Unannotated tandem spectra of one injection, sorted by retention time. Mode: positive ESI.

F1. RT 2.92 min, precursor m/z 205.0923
100.9908  61
104.0305  15
112.9887  8
115.0054  8
119.0018  8
124.9904  9
126.0437  12
132.0424  7
139.0520  45
141.0509  7
143.0009  21
145.0164  100
148.0573  7
152.0586  8
159.0325  8
161.0651  49
163.0273  57
171.0283  8
181.0382  9
183.0770  25
189.0423  49
205.0900  20

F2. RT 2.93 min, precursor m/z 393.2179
393.1224  1
393.2134  100

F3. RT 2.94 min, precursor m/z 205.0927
98.9739  6
100.9909  56
112.9905  10
113.0383  8
117.0384  10
119.0025  7
124.9907  10
126.0415  11
139.0514  63
143.0026  8
145.0163  100
146.0201  8
152.0572  7
161.0132  5
161.0638  65
163.0263  40
171.0320  5
174.0703  6
181.0389  10
183.0786  24
189.0428  70
205.0894  15

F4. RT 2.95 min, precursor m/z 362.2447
361.1819  10
362.1895  3
362.2411  100

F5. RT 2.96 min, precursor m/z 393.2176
393.1562  1
393.2135  100

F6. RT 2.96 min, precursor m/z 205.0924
98.9766  10
100.9908  47
104.0304  10
115.0060  10
117.0384  15
119.0005  12
124.9896  9
126.0434  28
139.0502  50
143.0021  20
145.0168  100
146.0211  8
148.0538  8
152.0597  11
161.0633  69
163.0277  63
171.0355  8
183.0769  31
187.0267  12
189.0432  75
190.0453  8
205.0886  14

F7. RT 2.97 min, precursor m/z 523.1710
163.0278  4
189.0430  9
207.0531  8
233.0697  28
234.0726  6
251.0802  16
259.0850  6
260.0843  3
277.0952  14
278.0997  4
303.1099  10
321.1208  11
365.1474  26
366.1502  4
409.1746  100
410.1786  20
411.1777  7
431.1558  11

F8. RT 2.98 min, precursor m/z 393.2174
205.0903  1
393.2136  100

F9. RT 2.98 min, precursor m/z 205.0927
98.9755  12
100.9914  37
104.0314  11
115.0054  7
117.0374  9
119.0008  10
124.9897  15
126.0425  17
139.0508  52
143.0010  12
145.0168  100
146.0178  8
148.0547  11
161.0110  6
161.0645  69
163.0270  59
181.0359  10
183.0764  37
187.0280  8
189.0428  65
190.0456  8
205.0909  11

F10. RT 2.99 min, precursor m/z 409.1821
207.0546  9
233.0736  10
234.0732  5
349.1853  9
407.1876  23
409.1839  100

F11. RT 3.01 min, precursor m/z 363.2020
361.1859  5
363.2001  100

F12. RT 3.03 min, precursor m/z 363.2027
361.1816  5
363.1987  100

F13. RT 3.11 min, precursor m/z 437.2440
437.2405  100

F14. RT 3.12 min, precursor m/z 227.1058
98.9739  6
100.9906  38
104.0319  8
117.0373  10
119.0004  5
124.9891  5
126.0431  14
139.0511  40
143.0012  13
145.0175  100
152.0587  9
160.0546  6
161.0635  69
163.0274  37
174.0718  6
181.0396  9
183.0772  41
189.0419  79
190.0478  7
205.0894  37
207.0539  41
227.1047  18

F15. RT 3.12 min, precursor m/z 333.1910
246.0757  4
331.1734  100
333.1889  82

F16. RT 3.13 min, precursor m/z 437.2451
227.1036  1
437.2411  100

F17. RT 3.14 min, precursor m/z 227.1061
95.0248  6
100.9912  33
104.0311  5
117.0376  7
119.0014  10
124.9910  7
126.0434  14
139.0506  37
145.0175  100
146.0204  5
148.0545  6
152.0588  5
161.0640  47
163.0271  52
183.0773  26
187.0270  8
189.0433  82
190.0497  7
205.0902  37
207.0535  42
208.0566  5
227.1029  22

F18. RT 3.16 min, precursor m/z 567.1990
163.0245  3
189.0420  7
233.0695  23
251.0791  14
255.0514  5
259.0852  5
277.0963  22
278.0961  3
303.1110  10
321.1234  6
347.1433  4
365.1479  9
409.1741  21
410.1769  4
453.2011  100
454.2041  23
455.2056  6
475.1808  6
567.1934  5

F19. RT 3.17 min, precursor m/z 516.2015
145.0182  5
163.0263  4
189.0424  9
207.0560  15
215.0609  4
233.0687  31
251.0797  13
259.0844  4
277.0958  27
303.1137  7
321.1237  9
365.1458  12
409.1742  20
410.1781  7
453.2021  100
454.2032  18
455.2034  4
469.1721  6
471.1734  9
472.1745  4
473.1667  5
513.2845  5

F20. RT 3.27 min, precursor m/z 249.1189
100.9907  39
126.0419  8
139.0515  33
145.0173  100
152.0600  14
161.0638  55
163.0276  50
174.0706  17
181.0375  6
183.0786  31
187.0278  7
189.0428  98
190.0460  7
196.0845  7
205.0903  32
207.0548  57
208.0577  8
227.1043  44
231.0541  8
233.0701  93
234.0716  7
249.1165  53

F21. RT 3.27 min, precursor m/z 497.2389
233.0696  3
268.1001  3
495.2399  4
497.2370  100

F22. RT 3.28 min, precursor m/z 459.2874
89.0607  4
131.0702  3
133.0861  100
134.0891  12
175.0956  7
177.1124  32
178.1137  6
221.1358  4
249.1112  5

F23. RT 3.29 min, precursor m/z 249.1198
100.9908  39
117.0393  9
124.9918  7
126.0447  9
139.0508  54
143.0002  9
145.0170  100
152.0583  13
161.0644  49
163.0273  64
174.0716  14
183.0773  38
187.0275  8
189.0432  100
190.0459  8
196.0867  12
205.0909  36
207.0541  67
227.1031  53
233.0701  88
234.0733  12
249.1163  52

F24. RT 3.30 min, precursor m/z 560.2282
189.0422  6
207.0537  8
233.0696  16
251.0810  11
259.0883  5
277.0953  20
295.1121  4
303.1126  10
321.1219  13
365.1515  5
391.1645  3
409.1766  5
453.1992  11
497.2264  100
498.2293  20
499.2313  4
513.2006  8
515.1997  11
517.1959  4
560.2283  5

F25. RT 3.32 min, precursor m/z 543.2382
145.0169  5
189.0417  4
207.0528  8
233.0682  22
251.0793  11
259.0875  4
277.0956  25
303.1121  10
321.1235  10
347.1373  6
365.1454  4
391.1680  4
409.1767  6
453.2019  17
454.2033  5
497.2274  100
498.2296  21
499.2348  6

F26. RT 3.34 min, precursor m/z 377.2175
375.2015  34
377.2157  100

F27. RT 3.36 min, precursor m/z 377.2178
375.1992  35
377.2149  100

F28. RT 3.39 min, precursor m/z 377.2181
375.1968  21
377.2147  100

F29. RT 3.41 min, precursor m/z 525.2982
271.1303  4
272.1313  1
525.2908  100

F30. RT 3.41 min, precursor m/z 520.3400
133.0862  40
134.0884  3
177.1122  25
221.1374  7
249.1170  11
271.1311  100
503.3076  12

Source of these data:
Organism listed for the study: Homo sapiens
Acquired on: maXis
Material: child mattress dust
Health: no asthma
Project: Mattress Dust
